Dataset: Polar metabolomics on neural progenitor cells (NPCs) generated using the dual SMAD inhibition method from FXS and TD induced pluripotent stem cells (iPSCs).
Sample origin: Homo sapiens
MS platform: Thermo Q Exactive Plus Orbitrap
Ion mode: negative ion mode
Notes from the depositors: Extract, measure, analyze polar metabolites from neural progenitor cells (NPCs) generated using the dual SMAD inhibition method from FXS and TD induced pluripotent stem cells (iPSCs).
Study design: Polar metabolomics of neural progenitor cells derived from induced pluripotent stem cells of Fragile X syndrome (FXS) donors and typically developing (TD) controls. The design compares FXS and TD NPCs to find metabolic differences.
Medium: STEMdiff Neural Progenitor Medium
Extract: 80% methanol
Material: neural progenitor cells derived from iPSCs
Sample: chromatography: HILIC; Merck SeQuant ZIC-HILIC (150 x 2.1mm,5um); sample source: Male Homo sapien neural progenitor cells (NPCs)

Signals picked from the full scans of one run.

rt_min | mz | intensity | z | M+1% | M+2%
10.33 | 152.082 | 1.3e5 | - | - | -
10.33 | 88.003 | 1.3e5 | - | - | -
10.33 | 83.012 | 1.3e5 | - | - | -
10.38 | 149.008 | 2.1e5 | - | - | -
10.40 | 103.998 | 1.3e5 | - | - | -
10.43 | 117.019 | 5.5e5 | - | - | -
10.43 | 225.089 | 5.1e5 | - | - | -
10.43 | 147.030 | 4.9e5 | - | - | -
10.43 | 229.084 | 3.7e5 | - | - | -
10.43 | 241.084 | 3.7e5 | - | - | -
10.43 | 155.035 | 3.3e5 | - | - | -
10.43 | 188.093 | 3.2e5 | - | - | -
10.43 | 182.046 | 2.9e5 | - | - | -
10.43 | 118.003 | 2.9e5 | - | - | -
10.43 | 244.084 | 2.9e5 | - | - | -
10.43 | 170.046 | 2.8e5 | - | - | -
10.43 | 212.057 | 2.7e5 | - | - | -
10.43 | 206.068 | 2.3e5 | - | - | -
10.43 | 197.083 | 2.3e5 | - | - | -
10.43 | 164.057 | 2.3e5 | - | - | -
10.43 | 144.019 | 2.3e5 | - | - | -
10.43 | 258.100 | 2.2e5 | - | - | -
10.43 | 186.067 | 2.2e5 | - | - | -
10.43 | 93.044 | 2.1e5 | - | - | -
10.43 | 192.077 | 2.1e5 | - | - | -
10.43 | 271.095 | 2.1e5 | - | - | -
10.43 | 136.014 | 2.1e5 | - | - | -
10.43 | 246.100 | 2.0e5 | - | - | -
10.43 | 137.054 | 1.9e5 | - | - | -
10.43 | 127.014 | 1.9e5 | - | - | -
10.43 | 195.051 | 1.7e5 | - | - | -
10.43 | 220.899 | 1.7e5 | - | - | -
10.43 | 125.071 | 1.6e5 | - | - | -
10.43 | 106.036 | 1.6e5 | - | - | -
10.43 | 257.079 | 1.6e5 | - | - | -
10.43 | 239.069 | 1.6e5 | - | - | -
10.43 | 217.084 | 1.6e5 | - | - | -
10.43 | 139.014 | 1.6e5 | - | - | -
10.43 | 106.043 | 1.5e5 | - | - | -
10.43 | 207.052 | 1.5e5 | - | - | -
10.43 | 149.071 | 1.4e5 | - | - | -
10.43 | 273.111 | 1.4e5 | - | - | -
10.43 | 181.072 | 1.4e5 | - | - | -
10.43 | 256.084 | 1.4e5 | - | - | -
10.43 | 160.070 | 1.3e5 | - | - | -
10.43 | 223.083 | 1.3e5 | - | - | -
10.43 | 126.055 | 1.3e5 | - | - | -
10.43 | 238.073 | 1.2e5 | - | - | -
10.43 | 269.080 | 1.2e5 | - | - | -
10.43 | 434.852 | 1.3e5 | 1 | 15 | -
10.45 | 434.865 | 1.9e5 | - | - | -
10.46 | 289.068 | 9.5e5 | 1 | 13 | -
10.46 | 271.057 | 3.2e5 | 1 | 11 | -
10.48 | 314.880 | 3.1e5 | - | - | -
10.50 | 252.924 | 3.3e5 | - | - | -
10.50 | 169.984 | 3.0e5 | - | - | -
10.50 | 198.917 | 2.8e5 | - | - | -
10.50 | 393.073 | 2.3e5 | 1 | 15 | -
10.50 | 150.970 | 2.1e5 | - | - | -
10.50 | 356.862 | 1.8e5 | - | - | -
10.52 | 170.976 | 4.5e5 | - | - | -
10.52 | 71.012 | 1.4e5 | - | - | -
10.53 | 338.067 | 6.2e5 | 1 | 14 | 4
10.55 | 454.839 | 1.6e5 | - | - | -
10.55 | 535.086 | 1.4e5 | 2 | 36 | -
10.55 | 194.056 | 1.2e5 | - | - | -
10.57 | 336.888 | 2.9e5 | - | - | -
10.57 | 238.910 | 1.5e5 | - | - | -
10.57 | 108.032 | 1.5e5 | - | - | -
10.60 | 76.003 | 3.5e5 | - | - | -
10.60 | 129.029 | 1.8e5 | - | - | -
10.60 | 72.992 | 1.7e5 | - | - | -
10.60 | 123.066 | 1.7e5 | - | - | -
10.60 | 112.003 | 1.5e5 | - | - | -
10.62 | 165.040 | 7.2e5 | - | - | -
10.62 | 313.004 | 4.6e5 | - | - | -
10.62 | 234.914 | 2.1e5 | - | - | -
10.62 | 390.982 | 1.9e5 | - | - | -
10.62 | 158.943 | 1.9e5 | - | - | -
10.62 | 152.926 | 1.2e5 | - | - | -
10.64 | 264.943 | 2.4e5 | - | - | -
10.67 | 209.030 | 5.0e5 | - | - | -
10.67 | 136.014 | 1.7e5 | - | - | -
10.67 | 124.014 | 1.6e5 | - | - | -
10.67 | 220.084 | 1.6e5 | - | - | -
10.67 | 182.963 | 1.6e5 | - | - | -
10.67 | 332.969 | 1.2e5 | - | - | -
10.67 | 96.044 | 1.2e5 | - | - | -
10.69 | 88.987 | 1.1e6 | - | - | -
10.69 | 471.066 | 2.6e5 | 1 | 19 | -
10.69 | 334.958 | 2.2e5 | - | - | -
10.69 | 322.930 | 1.9e5 | - | - | -
10.70 | 244.952 | 4.5e5 | - | - | -
10.70 | 288.950 | 2.6e5 | - | - | -
10.70 | 226.942 | 1.7e5 | - | - | -
10.72 | 210.972 | 3.0e5 | - | - | -
10.74 | 588.076 | 3.1e5 | 1 | 18 | 5
10.76 | 667.065 | 5.7e5 | 1 | 28 | 47
10.76 | 117.019 | 5.3e5 | - | - | -
10.76 | 275.089 | 2.9e5 | 1 | 8 | -
